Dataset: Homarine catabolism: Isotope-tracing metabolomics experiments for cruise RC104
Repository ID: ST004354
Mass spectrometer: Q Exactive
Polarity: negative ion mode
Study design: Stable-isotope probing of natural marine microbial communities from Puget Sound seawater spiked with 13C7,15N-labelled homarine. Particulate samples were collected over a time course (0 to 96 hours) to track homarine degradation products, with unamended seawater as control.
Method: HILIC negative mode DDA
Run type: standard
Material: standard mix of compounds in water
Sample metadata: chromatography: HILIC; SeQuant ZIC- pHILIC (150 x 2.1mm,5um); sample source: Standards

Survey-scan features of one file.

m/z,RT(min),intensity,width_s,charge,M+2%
107.037,13.26,1.3e4,19,-,-
212.362,13.26,1.2e4,18,-,-
274.922,13.26,1.1e4,6,-,-
106.942,13.28,6.4e4,6,-,-
211.912,13.28,3.9e4,17,-,-
212.236,13.28,3.8e4,9,-,-
63.991,13.28,2.0e4,43,-,-
152.970,13.28,1.2e4,30,-,-
264.911,13.31,1.8e4,41,-,-
284.268,13.31,1.7e4,71,-,-
212.018,13.33,2.6e4,22,-,-
263.912,13.33,2.5e4,12,-,-
426.022,13.35,2.6e4,18,-,-
248.965,13.35,2.3e4,18,-,-
61.025,13.35,2.0e4,87,-,-
107.933,13.35,1.4e4,111,-,-
179.941,13.35,1.3e4,8,-,-
245.914,13.38,1.9e4,9,-,-
250.922,13.38,1.1e4,5,-,-
466.002,13.40,3.3e4,29,-,-
108.038,13.40,1.7e4,35,-,-
156.056,13.40,1.2e4,9,-,-
95.060,13.40,1.1e4,22,-,-
258.944,13.42,1.9e4,62,-,-
76.987,13.42,1.6e4,17,-,-
200.953,13.42,1.5e4,11,-,-
93.000,13.42,1.4e4,26,-,-
131.035,13.44,5.4e4,11,-,-
121.028,13.44,2.8e4,7,-,-
191.057,13.44,1.5e4,8,-,-
174.066,13.44,1.5e4,13,-,-
139.050,13.44,1.5e4,25,-,-
152.954,13.44,1.4e4,27,-,-
74.997,13.44,1.2e4,10,-,-
134.035,13.46,6.3e4,16,-,-
130.040,13.46,5.7e4,16,-,-
211.280,13.46,3.9e4,30,-,-
134.046,13.46,3.2e4,33,-,-
116.024,13.46,2.2e4,30,-,-
89.013,13.46,1.6e4,35,-,-
158.046,13.46,1.1e4,12,-,-
587.017,13.48,3.0e4,11,-,-
165.077,13.48,2.1e4,17,-,-
215.082,13.48,2.1e4,23,-,-
187.062,13.48,2.0e4,30,-,-
127.050,13.48,1.8e4,22,-,-
264.412,13.48,1.8e4,57,-,-
164.046,13.48,1.7e4,20,-,-
447.992,13.48,1.6e4,17,-,-
119.060,13.48,1.5e4,24,-,-
98.035,13.48,1.3e4,15,-,-
145.985,13.50,2.9e4,24,-,-
115.003,13.50,1.6e4,15,-,-
121.003,13.50,9.9e3,7,-,-
211.911,13.52,4.3e4,5,-,-
147.067,13.52,3.7e4,19,-,-
121.028,13.52,2.9e4,9,-,-
242.905,13.52,2.0e4,20,-,-
146.035,13.52,2.0e4,45,-,-
166.061,13.52,1.6e4,12,-,-
190.073,13.52,1.5e4,20,-,-
114.985,13.52,1.4e4,34,-,-
133.059,13.52,1.2e4,13,-,-
120.019,13.52,1.1e4,23,-,-
99.019,13.54,4.4e4,68,-,-
276.980,13.54,4.0e4,30,-,-
71.013,13.54,3.3e4,20,-,-
164.082,13.54,1.6e4,12,-,-
84.019,13.54,1.5e4,15,-,-
148.062,13.54,1.3e4,12,-,-
110.024,13.54,1.2e4,5,-,-
192.976,13.54,1.2e4,69,-,-
190.940,13.56,2.5e4,21,-,-
125.899,13.56,1.2e4,7,-,-
99.924,13.56,1.1e4,17,-,-
122.035,13.58,6.8e4,21,-,-
121.051,13.58,6.0e4,17,-,-
107.024,13.58,4.7e4,17,-,-
137.035,13.58,3.5e4,7,-,-
61.004,13.58,2.0e4,13,-,-
286.915,13.58,1.2e4,11,-,-
107.049,13.58,1.1e4,19,-,-
174.078,13.58,1.0e4,7,-,-
107.043,13.60,6.0e4,24,-,-
108.019,13.60,3.3e4,13,-,-
186.078,13.60,3.3e4,21,-,-
66.009,13.60,2.5e4,23,-,-
230.954,13.60,1.1e4,34,-,-
284.918,13.62,2.0e4,17,-,-
194.969,13.62,1.5e4,85,-,-
61.005,13.62,1.1e4,38,-,-
61.006,13.62,1.1e4,9,-,-
152.974,13.62,1.1e4,11,-,-
226.927,13.64,5.5e4,21,-,-
150.958,13.64,5.2e4,65,-,-
221.060,13.64,2.8e4,30,-,-
61.115,13.64,2.3e4,13,-,-
187.946,13.64,1.8e4,17,-,-
232.990,13.64,1.6e4,15,-,-
105.988,13.64,1.3e4,88,-,-
292.980,13.64,1.2e4,19,-,-
228.924,13.66,2.7e4,20,-,-
61.002,13.66,1.9e4,79,-,-
114.925,13.66,1.6e4,23,-,-
245.914,13.66,1.2e4,18,-,-
131.035,13.68,3.7e4,9,-,-
208.949,13.68,3.0e4,39,-,-
189.947,13.68,1.9e4,19,-,-
278.975,13.68,1.6e4,42,-,-
228.070,13.71,2.1e4,65,-,-
157.011,13.71,1.7e4,34,-,-
250.922,13.71,1.2e4,10,-,-
152.954,13.71,1.1e4,5,-,-
122.975,13.71,1.1e4,13,-,-
212.018,13.73,3.0e4,18,-,-
61.036,13.73,2.3e4,21,-,-
300.924,13.73,1.7e4,38,-,-
125.899,13.75,1.2e4,15,-,-
311.897,13.75,1.1e4,11,-,-
158.046,13.77,1.0e4,8,-,-
150.030,13.77,9.7e3,18,-,-
103.998,13.80,3.4e4,30,-,-
363.054,13.80,2.2e4,17,-,-
143.915,13.80,1.3e4,20,-,-
302.921,13.80,1.2e4,21,-,-
115.050,13.80,1.1e4,8,-,-
180.521,13.82,5.5e4,13,-,-
184.007,13.82,1.6e4,18,-,-
161.046,13.82,1.3e4,8,-,-
264.911,13.82,1.3e4,43,-,-
166.951,13.82,1.1e4,21,-,-
340.916,13.84,1.4e4,36,-,-
138.913,13.84,1.1e4,40,-,-
199.170,13.86,1.5e4,77,-,-
106.943,13.86,1.4e4,25,-,-
152.034,13.86,1.1e4,11,-,-
211.067,13.86,1.1e4,23,-,-
136.957,13.86,1.0e4,13,-,-
168.980,13.88,1.7e4,17,-,-
135.030,13.88,1.5e4,38,-,-
215.993,13.88,1.5e4,18,-,-
216.089,13.88,1.4e4,18,-,-
190.073,13.88,9.8e3,7,-,-
220.944,13.89,1.3e4,10,-,-
61.036,13.92,4.9e4,6,-,-
220.970,13.92,3.3e4,13,-,-
212.237,13.94,3.9e4,8,-,-
263.912,13.94,2.0e4,38,-,-
187.062,13.94,1.5e4,15,-,-
63.991,13.94,1.4e4,17,-,-
100.003,13.94,1.3e4,22,-,-
256.423,13.94,1.2e4,13,-,-
148.062,13.94,1.1e4,19,-,-
309.507,13.96,5.7e4,16,-,-
127.050,13.96,1.2e4,17,-,-
100.945,13.96,1.0e4,17,-,-
131.035,13.98,5.2e4,5,-,-
93.008,13.98,4.4e4,6,-,-
527.958,13.98,3.2e4,24,-,-
202.073,13.98,2.6e4,13,-,-
146.071,13.98,1.8e4,10,-,-
316.901,13.98,1.6e4,38,-,-
179.941,13.98,1.6e4,11,-,-
94.913,13.98,1.5e4,10,-,-
311.398,13.98,1.3e4,12,-,-
402.031,14.01,1.7e4,22,-,-
264.943,14.01,1.3e4,8,-,-
764.037,14.01,1.2e4,15,-,-
95.975,14.01,1.2e4,49,-,-
221.154,14.03,1.3e4,43,-,-
61.008,14.03,1.1e4,7,-,-
263.475,14.05,3.5e4,16,-,-
61.036,14.05,2.3e4,8,-,-
230.967,14.05,1.6e4,92,-,-
338.066,14.05,1.3e4,9,-,-
257.947,14.07,1.5e4,30,-,-
265.411,14.07,1.4e4,6,-,-
103.039,14.07,1.0e4,34,-,-
271.901,14.07,1.0e4,8,-,-
743.071,14.09,2.3e4,13,-,-
214.933,14.09,2.1e4,43,-,-
258.944,14.09,1.4e4,39,-,-
230.954,14.09,1.2e4,9,-,-
109.076,14.09,1.1e4,11,-,-
121.028,14.11,3.6e4,17,-,-
212.123,14.11,1.8e4,71,-,-
138.913,14.11,1.5e4,26,-,-
172.062,14.14,1.9e4,22,-,-
152.970,14.14,1.7e4,8,-,-
190.073,14.14,1.7e4,30,-,-
110.024,14.14,1.5e4,20,-,-
157.997,14.16,1.6e4,24,-,-
166.061,14.18,1.8e4,52,-,-
114.985,14.18,1.5e4,40,-,-
194.927,14.18,1.2e4,22,-,-
117.003,14.18,1.1e4,13,-,-
139.975,14.18,1.1e4,9,-,-
178.950,14.20,5.7e4,18,-,-
135.035,14.20,1.9e4,12,-,-
236.941,14.20,1.8e4,12,-,-
157.011,14.20,1.8e4,15,-,-
151.039,14.20,1.0e4,7,-,-
108.019,14.23,5.5e4,9,-,-
66.008,14.23,5.4e4,9,-,-
65.997,14.23,5.1e4,9,-,-
76.987,14.23,3.4e4,4,-,-
152.917,14.23,2.5e4,8,-,-
69.008,14.23,2.4e4,20,-,-
152.046,14.23,2.3e4,21,-,-
115.050,14.23,1.9e4,9,-,-
100.003,14.23,1.9e4,9,-,-
127.050,14.23,1.7e4,14,-,-
191.057,14.23,1.4e4,17,-,-
98.035,14.23,1.4e4,10,-,-
96.910,14.23,1.2e4,26,-,-
211.280,14.25,3.5e4,27,-,-
198.078,14.25,2.4e4,14,-,-
107.049,14.25,1.3e4,39,-,-
160.952,14.25,1.2e4,10,-,-
611.145,14.27,4.5e4,18,-,-
93.972,14.27,1.3e4,11,-,-
133.051,14.30,6.5e4,19,-,-
121.040,14.30,6.4e4,30,-,-
159.067,14.30,5.7e4,33,-,-
186.078,14.30,3.7e4,25,-,-
161.046,14.30,2.3e4,21,-,-
61.036,14.30,2.1e4,14,-,-
160.051,14.30,2.0e4,13,-,-
161.082,14.30,1.6e4,39,-,-
284.268,14.30,1.6e4,42,-,-
107.037,14.30,1.3e4,19,-,-
144.066,14.30,1.3e4,27,-,-
131.035,14.31,6.3e4,18,-,-
667.065,14.31,5.3e4,18,-,-
79.956,14.31,3.5e4,17,-,-
333.029,14.31,2.4e4,7,-,-
119.024,14.31,2.3e4,37,-,-
139.973,14.31,2.1e4,17,-,-
184.007,14.31,1.5e4,28,-,-
334.026,14.31,1.2e4,9,-,-
95.060,14.31,1.0e4,9,-,-
344.040,14.33,5.9e4,18,2,-
669.061,14.33,2.6e4,17,-,-
305.069,14.33,2.3e4,13,-,-
355.025,14.33,1.6e4,18,-,-
61.003,14.33,1.5e4,31,-,-
194.930,14.35,6.6e4,22,-,-
98.966,14.35,5.7e4,33,-,-
212.018,14.35,3.2e4,45,-,-
210.908,14.35,2.9e4,15,-,-
150.030,14.35,1.8e4,43,-,-
195.931,14.35,1.7e4,24,-,-
268.899,14.35,1.6e4,17,-,-
92.032,14.35,1.3e4,10,-,-
196.928,14.37,2.0e4,18,-,-
118.941,14.39,5.0e4,16,-,-
252.921,14.39,3.3e4,21,-,-
253.922,14.39,1.6e4,15,-,-
254.919,14.39,1.5e4,15,-,-
171.067,14.41,5.6e4,24,-,-
211.280,14.41,4.3e4,24,-,-
176.932,14.41,3.2e4,17,-,-
97.958,14.41,2.7e4,17,-,-
146.035,14.41,2.1e4,33,-,-
173.082,14.41,2.0e4,54,-,-
132.019,14.41,9.8e3,34,-,-
75.007,14.44,6.2e4,24,-,-
230.999,14.44,2.3e4,23,-,-
105.018,14.44,1.4e4,26,-,-
184.985,14.46,3.5e4,32,-,-
126.988,14.46,1.9e4,19,-,-
234.923,14.46,1.7e4,26,-,-
84.027,14.46,1.2e4,21,-,-
121.003,14.46,1.2e4,12,-,-
94.913,14.46,1.1e4,19,-,-
137.940,14.49,2.6e4,8,-,-
114.995,14.49,1.9e4,15,-,-
212.026,14.49,1.9e4,56,-,-
139.974,14.49,1.3e4,10,-,-
314.881,14.49,1.0e4,12,-,-
211.912,14.50,5.5e4,13,-,-
121.028,14.50,3.7e4,25,-,-
201.077,14.50,1.5e4,42,-,-
108.038,14.50,1.4e4,37,-,-
212.239,14.52,2.6e4,11,-,-
74.958,14.52,9.7e3,4,-,-
96.976,14.53,5.2e4,110,-,-
212.989,14.53,4.6e4,21,-,-
95.060,14.53,1.6e4,34,-,-
148.062,14.53,9.9e3,20,-,-
212.236,14.55,5.1e4,12,-,-
76.997,14.55,2.3e4,48,-,-
89.013,14.55,1.4e4,21,-,-
151.050,14.55,1.1e4,31,-,-
141.000,14.57,6.6e4,20,-,-
163.062,14.60,6.8e4,23,-,-
107.024,14.60,6.0e4,10,-,-
94.992,14.60,5.0e4,69,-,-
175.062,14.60,4.4e4,8,-,-
149.046,14.60,3.4e4,20,-,-
162.066,14.60,3.4e4,28,-,-
140.045,14.60,2.5e4,9,-,-
173.046,14.60,2.5e4,9,-,-
84.019,14.60,2.4e4,15,-,-
112.039,14.60,2.3e4,22,-,-
94.003,14.60,2.2e4,9,-,-
120.019,14.60,2.1e4,5,-,-
161.046,14.60,2.1e4,11,-,-
119.060,14.60,2.0e4,9,-,-
216.089,14.60,1.6e4,28,-,-
215.993,14.60,1.6e4,80,-,-
154.086,14.60,1.2e4,21,-,-
125.899,14.60,1.0e4,9,-,-
121.051,14.62,6.5e4,10,-,-
95.024,14.62,6.2e4,7,-,-
124.051,14.62,6.2e4,16,-,-
131.035,14.62,6.2e4,13,-,-
111.055,14.62,6.1e4,7,-,-
150.066,14.62,6.0e4,10,-,-
118.040,14.62,5.3e4,12,-,-
125.034,14.62,4.7e4,7,-,-
133.051,14.62,4.6e4,10,-,-
96.055,14.62,3.4e4,5,-,-
137.035,14.62,3.3e4,7,-,-
90.008,14.62,3.0e4,23,-,-
116.024,14.62,3.0e4,9,-,-
212.018,14.62,2.8e4,18,-,-
144.056,14.62,2.6e4,23,-,-
164.046,14.62,2.3e4,10,-,-
98.035,14.62,2.0e4,14,-,-
184.062,14.62,1.2e4,6,-,-
164.082,14.62,1.1e4,14,-,-
114.055,14.64,1.3e4,29,-,-
255.923,14.66,1.3e4,8,-,-
227.201,14.66,1.3e4,8,-,-
135.035,14.66,1.2e4,18,-,-
166.965,14.68,4.1e4,21,-,-
288.958,14.68,1.2e4,16,-,-
103.998,14.70,6.6e4,57,-,-
211.067,14.70,1.5e4,19,-,-
206.162,14.74,1.7e4,132,-,-
78.918,14.74,1.4e4,59,-,-
340.916,14.74,1.2e4,37,-,-
107.933,14.74,1.1e4,25,-,-
131.035,14.76,4.9e4,7,-,-
190.073,14.76,1.5e4,22,-,-
129.055,14.76,1.2e4,28,-,-
158.016,14.76,1.0e4,19,-,-
75.007,14.78,4.8e4,7,-,-
117.019,14.78,1.5e4,64,-,-
93.972,14.80,3.1e4,24,-,-
227.058,14.80,1.2e4,18,-,-
426.850,14.80,1.2e4,19,-,-
262.414,14.83,1.0e4,14,-,-
274.909,14.85,1.6e4,9,-,-
319.387,14.85,1.4e4,16,-,-
233.934,14.85,1.4e4,9,-,-
100.003,14.87,1.7e4,51,-,-
271.901,14.87,1.5e4,28,-,-
117.091,14.87,1.5e4,68,-,-
256.922,14.87,1.3e4,10,-,-
212.873,14.89,4.5e4,14,-,-
211.280,14.89,4.5e4,13,-,-
138.066,14.89,4.2e4,19,-,-
61.014,14.89,1.8e4,34,-,-
128.034,14.89,1.6e4,26,-,-
98.035,14.89,1.3e4,10,-,-
115.050,14.89,1.2e4,15,-,-
132.019,14.89,1.1e4,7,-,-
191.093,14.89,1.0e4,15,-,-
66.008,14.91,4.3e4,6,-,-
111.055,14.91,4.0e4,10,-,-
108.019,14.91,3.5e4,25,-,-
61.026,14.91,1.9e4,42,-,-
128.967,14.91,1.8e4,32,-,-
261.913,14.91,1.7e4,26,-,-
69.008,14.91,1.3e4,7,-,-
105.988,14.91,1.3e4,29,-,-
174.067,14.91,1.3e4,24,-,-
96.044,14.91,1.1e4,13,-,-
147.019,14.91,9.7e3,17,-,-
75.007,14.93,5.7e4,45,-,-
131.035,14.93,5.2e4,14,-,-
135.030,14.93,1.3e4,43,-,-
129.091,14.95,3.5e4,22,-,-
242.922,14.95,1.5e4,10,-,-
103.039,14.95,1.3e4,36,-,-
230.954,14.95,1.1e4,27,-,-
200.953,14.95,1.1e4,8,-,-
318.899,14.95,1.0e4,14,-,-
88.987,14.97,2.5e4,31,-,-
250.922,14.97,1.7e4,17,-,-
138.030,14.99,1.7e4,26,-,-
119.060,14.99,1.5e4,9,-,-
164.082,14.99,1.3e4,16,-,-
255.923,15.01,2.0e4,19,-,-
161.082,15.01,1.3e4,16,-,-
172.957,15.04,1.2e4,16,-,-
144.066,15.04,1.1e4,16,-,-
61.036,15.06,3.6e4,13,-,-
